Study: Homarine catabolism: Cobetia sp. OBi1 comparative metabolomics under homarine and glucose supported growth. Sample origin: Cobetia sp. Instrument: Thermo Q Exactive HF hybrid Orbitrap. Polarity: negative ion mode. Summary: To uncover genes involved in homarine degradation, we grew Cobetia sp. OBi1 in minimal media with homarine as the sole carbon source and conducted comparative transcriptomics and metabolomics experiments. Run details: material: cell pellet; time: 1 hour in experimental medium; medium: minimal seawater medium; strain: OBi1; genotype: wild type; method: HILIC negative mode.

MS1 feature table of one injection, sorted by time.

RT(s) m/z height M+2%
160 161.046 7.0e4 -
160 160.062 6.3e4 -
160 200.093 5.1e4 -
160 68.024 5.0e4 -
160 98.035 4.9e4 -
160 133.040 4.8e4 -
160 199.073 4.7e4 -
160 138.030 4.0e4 -
160 239.105 3.4e4 -
160 196.062 3.3e4 -
161 93.018 3.2e4 -
161 103.998 2.9e4 -
162 87.019 1.1e5 -
162 332.884 3.7e4 -
163 212.019 5.6e4 -
163 159.011 3.5e4 -
163 224.038 3.3e4 -
163 215.068 2.9e4 -
165 140.993 1.2e5 -
165 126.038 1.2e5 -
165 93.045 4.3e4 -
165 110.024 3.5e4 -
165 139.050 2.9e4 -
166 121.051 3.0e5 -
166 171.067 2.9e5 -
166 133.051 2.8e5 -
166 148.051 2.6e5 -
166 163.062 2.4e5 -
166 118.040 2.4e5 -
166 157.051 2.3e5 -
166 186.078 2.3e5 -
166 131.035 2.2e5 -
166 136.051 2.2e5 -
166 134.035 2.0e5 -
166 150.066 1.8e5 -
166 110.035 1.5e5 -
166 96.056 1.5e5 -
166 146.071 1.4e5 -
166 175.062 1.4e5 -
166 162.067 1.2e5 -
166 172.062 1.2e5 -
166 108.056 1.2e5 -
166 198.078 1.1e5 -
166 162.078 1.1e5 -
166 189.077 1.1e5 -
166 89.013 9.8e4 -
166 137.035 9.6e4 -
166 119.060 9.4e4 -
166 225.089 8.6e4 -
166 184.062 8.6e4 -
166 187.062 8.3e4 -
166 216.089 7.9e4 -
166 185.082 7.2e4 -
166 227.104 7.1e4 -
166 174.078 6.7e4 -
166 127.050 6.1e4 -
166 161.046 5.9e4 -
166 135.055 5.8e4 -
166 183.067 5.4e4 -
166 119.024 4.7e4 -
166 164.082 4.0e4 -
166 188.057 3.9e4 -
166 276.932 2.9e4 -
170 379.027 5.8e4 -
170 123.008 3.3e4 -
171 304.079 2.9e5 -
171 277.060 6.5e4 -
171 61.009 3.1e4 -
172 92.024 2.0e5 -
172 366.035 3.5e4 -
172 248.582 3.1e4 -
172 474.286 2.9e4 -
173 116.933 2.8e5 -
173 285.073 4.4e4 -
173 116.034 2.9e4 -
178 227.099 4.1e4 -
179 121.051 2.5e5 -
179 133.051 2.3e5 -
179 148.051 1.9e5 -
179 131.035 1.8e5 -
179 157.051 1.3e5 -
179 122.035 1.3e5 -
179 107.024 1.3e5 -
179 108.019 9.2e4 -
179 187.062 5.8e4 -
179 135.986 3.1e4 -
180 76.987 1.3e5 -
180 128.053 9.2e4 -
180 131.064 3.2e4 -
181 147.065 2.2e5 -
181 61.009 3.4e4 -
181 88.047 2.9e4 -
182 105.045 2.3e5 -
182 134.035 1.5e5 -
182 159.067 1.3e5 -
182 189.077 7.6e4 -
182 89.013 6.4e4 -
182 201.078 4.2e4 -
182 174.066 3.8e4 -
182 98.966 3.7e4 -
182 131.070 3.3e4 -
182 210.078 3.2e4 -
182 93.019 2.9e4 -
183 129.091 6.4e4 -
183 172.007 3.3e4 -
184 61.998 1.3e5 -
184 130.057 5.6e4 -
184 292.192 4.5e4 -
184 132.928 3.0e4 -
185 161.082 6.4e4 -
185 133.059 4.1e4 -
185 152.046 3.8e4 -
185 148.062 3.8e4 -
185 206.046 3.4e4 -
185 146.035 3.3e4 -
185 95.984 2.9e4 -
188 68.013 3.0e5 -
188 76.987 2.7e5 -
188 136.051 2.6e5 -
188 110.035 2.4e5 -
188 130.040 2.4e5 -
188 118.040 2.1e5 -
188 66.008 2.0e5 -
188 163.062 2.0e5 -
188 122.035 1.8e5 -
188 150.066 1.7e5 -
188 171.067 1.7e5 -
188 138.066 1.5e5 -
188 186.078 1.3e5 -
188 61.017 1.3e5 -
188 93.008 1.3e5 -
188 108.056 1.2e5 -
188 69.008 1.1e5 -
188 67.029 1.1e5 -
188 65.997 9.8e4 -
188 162.066 9.6e4 -
188 134.071 9.0e4 -
188 149.046 8.5e4 -
188 172.062 8.0e4 -
188 144.056 7.3e4 -
188 104.024 6.7e4 -
188 165.077 6.5e4 -
188 164.082 6.2e4 -
188 84.019 6.1e4 -
188 110.043 5.7e4 -
188 190.073 5.3e4 -
188 202.073 5.1e4 -
188 173.046 4.6e4 -
188 93.045 4.3e4 -
188 98.035 3.7e4 -
188 84.027 3.7e4 -
188 120.019 3.1e4 -
188 148.069 3.1e4 -
189 157.086 3.1e4 -
190 101.034 3.3e4 -
190 68.024 2.9e4 -
193 94.996 3.8e4 -
195 250.145 3.2e4 -
196 128.941 3.6e4 -
196 61.004 3.3e4 -
197 94.962 3.6e4 -
200 116.933 2.6e5 -
200 61.001 2.4e5 -
200 198.954 3.4e4 -
200 171.102 3.0e4 -
201 241.217 3.5e4 -
201 257.239 2.9e4 -
202 145.051 2.6e5 -
202 76.987 1.3e5 -
202 107.024 9.8e4 -
202 122.035 9.6e4 -
202 108.019 6.3e4 -
202 149.046 5.9e4 -
202 69.008 5.3e4 -
202 172.062 4.6e4 -
202 135.067 4.5e4 -
202 190.073 3.7e4 -
202 160.062 3.5e4 -
202 164.082 3.4e4 -
202 160.051 3.0e4 -
202 210.931 2.9e4 -
203 109.941 3.9e4 -
203 61.005 3.3e4 -
204 233.924 3.3e4 -
205 122.035 8.3e4 -
205 146.071 5.9e4 -
205 141.074 3.9e4 -
206 132.056 2.8e5 -
206 169.069 1.8e5 -
206 121.051 1.2e5 -
206 165.077 3.4e4 -
206 326.188 3.0e4 -
206 123.066 2.9e4 -
209 105.045 1.3e5 -
209 133.051 1.1e5 -
209 130.040 1.1e5 -
209 90.009 5.8e4 -
212 110.975 2.8e5 -
212 122.024 1.1e5 -
212 250.095 4.0e4 -
212 312.899 3.3e4 -
213 84.008 2.6e5 -
213 141.000 2.5e5 -
213 157.011 7.2e4 -
213 623.299 4.4e4 -
213 170.027 3.4e4 -
213 188.002 3.4e4 -
213 135.035 3.3e4 -
213 123.008 3.1e4 -
214 129.091 8.3e4 -
214 168.066 6.2e4 -
214 61.036 5.4e4 -
214 179.056 4.4e4 -
214 165.040 3.4e4 -
214 359.972 3.2e4 -
215 130.040 2.9e5 -
215 105.045 2.8e5 -
215 133.051 2.7e5 -
215 131.035 2.3e5 -
215 171.067 2.2e5 -
215 157.051 2.2e5 -
215 118.040 2.0e5 -
215 159.067 1.6e5 -
215 147.067 1.5e5 -
215 175.062 1.2e5 -
215 212.876 6.3e4 -
215 111.008 3.3e4 -
215 134.972 2.9e4 -
216 212.132 8.4e4 -
216 61.027 6.5e4 -
216 146.096 4.3e4 -
216 94.997 3.8e4 -
216 311.902 3.5e4 -
216 123.019 3.1e4 -
217 93.045 4.1e4 -
217 94.037 3.5e4 -
217 474.286 3.0e4 -
218 68.013 2.9e5 -
218 121.051 2.0e5 -
218 81.045 2.0e5 -
218 110.035 2.0e5 -
218 66.008 1.6e5 -
218 138.066 1.2e5 -
218 108.056 8.8e4 -
218 84.019 8.4e4 -
218 134.071 8.4e4 -
218 173.082 7.5e4 -
218 160.062 6.1e4 -
218 96.019 4.4e4 -
218 104.024 4.3e4 -
218 130.063 4.2e4 -
219 82.953 6.0e4 -
219 98.966 4.9e4 -
219 129.055 4.9e4 -
219 112.003 3.4e4 -
220 227.094 5.1e4 -
221 156.996 4.2e4 -
221 234.932 3.8e4 -
221 110.024 3.7e4 -
221 198.954 3.7e4 -
221 233.924 3.4e4 -
221 236.953 3.3e4 -
221 84.027 3.1e4 -
222 61.017 1.2e5 -
223 134.046 2.7e5 -
223 249.098 6.3e4 -
224 212.018 7.9e4 -
224 61.027 4.7e4 -
224 185.154 4.2e4 -
224 101.034 3.7e4 -
225 448.059 4.9e4 -
225 258.080 3.4e4 -
226 115.039 2.0e5 -
226 131.070 4.5e4 -
226 156.943 3.9e4 -
227 61.998 1.1e5 -
227 140.009 7.7e4 -
227 194.076 7.2e4 -
227 143.034 5.1e4 -
227 112.039 3.3e4 -
228 93.019 5.2e4 -
228 227.092 4.1e4 -
228 92.974 3.4e4 -
230 158.045 1.6e5 -
230 138.066 8.7e4 -
230 98.955 4.3e4 -
230 210.931 3.3e4 -
230 123.019 2.9e4 -
231 258.921 6.2e4 -
231 165.077 5.9e4 -
231 113.031 4.5e4 -
231 94.962 4.4e4 -
231 158.071 3.9e4 -
231 276.932 3.9e4 -
232 61.001 1.7e5 -
232 61.027 6.3e4 -
232 98.966 3.7e4 -
232 106.980 3.7e4 -
232 65.000 3.2e4 -
233 101.023 1.4e5 -
233 155.045 7.7e4 -
233 88.987 3.1e4 -
233 134.972 2.9e4 -
234 90.009 1.9e5 -
234 93.008 1.3e5 -
234 89.013 1.0e5 -
234 210.078 8.5e4 -
234 133.040 7.6e4 -
234 119.024 7.2e4 -
234 174.067 5.1e4 -
234 169.051 5.0e4 -
234 228.089 5.0e4 -
234 145.013 4.8e4 -
234 142.040 4.4e4 -
234 237.089 4.1e4 -
234 131.043 4.1e4 -
234 206.046 3.1e4 -
236 225.089 6.9e4 -
236 156.056 5.5e4 -
236 204.089 4.8e4 -
236 112.039 4.1e4 -
236 139.050 3.1e4 -
238 118.040 2.8e5 -
238 123.055 2.8e5 -
238 163.062 2.7e5 -
238 131.035 2.7e5 -
238 82.029 2.6e5 -
238 111.055 2.6e5 -
238 157.051 2.6e5 -
238 148.051 2.5e5 -
238 150.066 2.4e5 -
238 171.067 2.4e5 -
238 147.067 2.4e5 -
238 159.067 2.3e5 -
238 186.078 2.3e5 -
238 95.024 2.2e5 -
238 122.035 2.2e5 -
238 134.035 2.1e5 -
238 173.083 1.7e5 -
238 138.066 1.6e5 -
238 175.062 1.6e5 -
238 144.056 1.4e5 -
238 108.056 1.4e5 -
238 172.062 1.4e5 -
238 162.066 1.4e5 -
238 177.077 1.3e5 -
238 189.077 1.2e5 -
238 161.082 1.2e5 -
238 134.071 1.1e5 -
238 146.071 1.1e5 -
238 108.019 1.1e5 -
238 121.040 1.1e5 -
238 198.078 1.0e5 -
238 149.046 1.0e5 -
238 67.029 9.9e4 -
238 202.073 9.5e4 -
238 190.073 8.8e4 -
238 69.008 8.7e4 -
238 123.067 8.2e4 -
238 187.062 8.0e4 -
238 162.078 7.9e4 -
238 184.062 7.7e4 -
238 119.060 7.7e4 -
238 160.062 7.5e4 -
238 200.094 7.4e4 -
238 174.078 7.1e4 -
238 188.093 6.9e4 -
238 176.082 6.4e4 -
238 188.057 6.4e4 -
238 148.062 6.3e4 -
238 98.035 6.3e4 -
238 146.035 6.2e4 -
238 79.029 6.1e4 -
238 216.089 5.8e4 -
238 164.082 5.8e4 -
238 160.051 5.7e4 -
238 185.082 5.6e4 -
238 183.067 5.1e4 -
238 135.030 5.0e4 -
238 199.073 4.8e4 -
238 151.062 4.8e4 -
238 203.093 4.8e4 -
238 152.046 4.8e4 -
238 239.105 4.5e4 -
238 93.045 4.2e4 -
238 119.035 4.2e4 -
238 115.050 4.2e4 -
238 243.100 4.1e4 -
238 149.082 3.9e4 -
238 137.046 3.6e4 -
238 164.046 3.6e4 -
238 155.035 3.3e4 -
238 80.024 3.3e4 -
238 140.046 3.1e4 -
238 95.060 3.0e4 -
239 136.051 3.0e5 -
239 81.045 2.8e5 -
239 110.035 2.6e5 -
239 76.987 2.0e5 -
239 99.019 2.0e5 -
